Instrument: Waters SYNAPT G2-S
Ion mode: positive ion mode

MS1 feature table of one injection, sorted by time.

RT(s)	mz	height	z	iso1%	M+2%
619	192.142	1.7e2	-	-	-
621	181.104	3.5e2	-	-	-
621	170.092	3.2e2	-	-	-
621	249.144	2.0e2	-	-	-
621	225.146	1.8e2	-	-	-
621	463.111	1.7e2	-	-	-
621	161.127	1.7e2	-	-	-
621	81.062	1.3e2	-	-	-
621	181.118	1.2e2	-	-	-
621	123.111	1.2e2	-	-	-
622	267.197	2.4e2	-	-	-
622	114.965	2.0e2	-	-	-
622	447.134	2.0e2	-	-	-
622	173.127	1.6e2	-	-	-
622	131.945	1.4e2	-	-	-
622	161.091	4.3e2	-	-	-
622	439.219	2.3e2	-	-	-
622	219.135	2.2e2	-	-	-
622	271.262	2.1e2	-	-	-
622	257.136	2.0e2	-	-	-
622	114.085	1.8e2	-	-	-
622	611.265	1.5e2	-	-	-
622	187.143	1.5e2	-	-	-
622	151.107	1.4e2	-	-	-
623	241.879	3.5e2	-	-	-
623	339.255	2.0e2	-	-	-
623	315.178	1.3e2	-	-	-
624	331.004	3.7e2	-	-	-
624	364.971	3.3e2	-	-	-
624	411.150	2.8e2	-	-	-
624	367.216	2.0e2	-	-	-
624	254.990	1.7e2	-	-	-
624	602.431	1.7e2	-	-	-
625	635.195	2.9e2	-	-	-
625	235.168	2.9e2	-	-	-
625	764.380	2.8e2	-	-	-
625	366.964	2.5e2	-	-	-
625	191.937	2.5e2	-	-	-
625	109.963	2.4e2	-	-	-
625	729.340	2.3e2	-	-	-
625	163.142	2.0e2	-	-	-
625	616.488	1.8e2	-	-	-
625	327.198	1.8e2	-	-	-
625	295.197	1.8e2	-	-	-
625	215.886	1.7e2	-	-	-
625	142.981	1.4e2	-	-	-
627	218.152	4.4e2	-	-	-
627	221.149	3.7e2	-	-	-
627	289.179	3.6e2	-	-	-
627	616.479	3.6e2	-	-	-
627	113.053	2.2e2	-	-	-
627	101.951	1.5e2	-	-	-
627	352.194	1.5e2	-	-	-
628	619.220	3.2e2	-	-	-
628	230.888	2.3e2	-	-	-
628	107.078	2.2e2	-	-	-
628	463.282	2.0e2	-	-	-
628	373.186	2.0e2	-	-	-
628	123.074	1.9e2	-	-	-
629	351.261	4.2e2	-	-	-
629	381.183	3.0e2	-	-	-
629	253.997	1.3e2	-	-	-
629	413.273	3.9e2	-	-	-
629	250.176	3.8e2	-	-	-
629	532.230	3.3e2	-	-	-
629	557.360	3.1e2	-	-	-
629	338.346	2.9e2	-	-	-
629	265.178	2.8e2	-	-	-
629	191.102	2.7e2	-	-	-
629	413.143	2.4e2	-	-	-
629	223.167	2.2e2	-	-	-
629	291.157	2.1e2	-	-	-
629	313.202	2.0e2	-	-	-
629	167.138	1.9e2	-	-	-
629	142.963	1.7e2	-	-	-
629	303.196	1.5e2	-	-	-
629	138.982	1.2e2	-	-	-
630	361.183	4.4e2	-	-	-
630	253.128	2.8e2	-	-	-
630	352.257	2.3e2	-	-	-
630	509.226	1.2e2	-	-	-
630	303.157	3.7e2	-	-	-
630	429.248	2.7e2	-	-	-
630	251.160	2.7e2	-	-	-
630	179.101	2.2e2	-	-	-
630	179.059	2.1e2	-	-	-
630	81.063	1.8e2	-	-	-
630	413.191	1.6e2	-	-	-
631	345.207	3.7e2	-	-	-
631	297.216	3.0e2	-	-	-
631	323.149	2.9e2	-	-	-
631	219.171	2.3e2	-	-	-
631	112.960	1.9e2	-	-	-
631	158.092	1.7e2	-	-	-
631	281.176	1.7e2	-	-	-
631	307.187	1.4e2	-	-	-
631	381.188	1.4e2	-	-	-
631	140.989	3.3e2	-	-	-
631	398.172	3.3e2	-	-	-
631	305.214	2.4e2	-	-	-
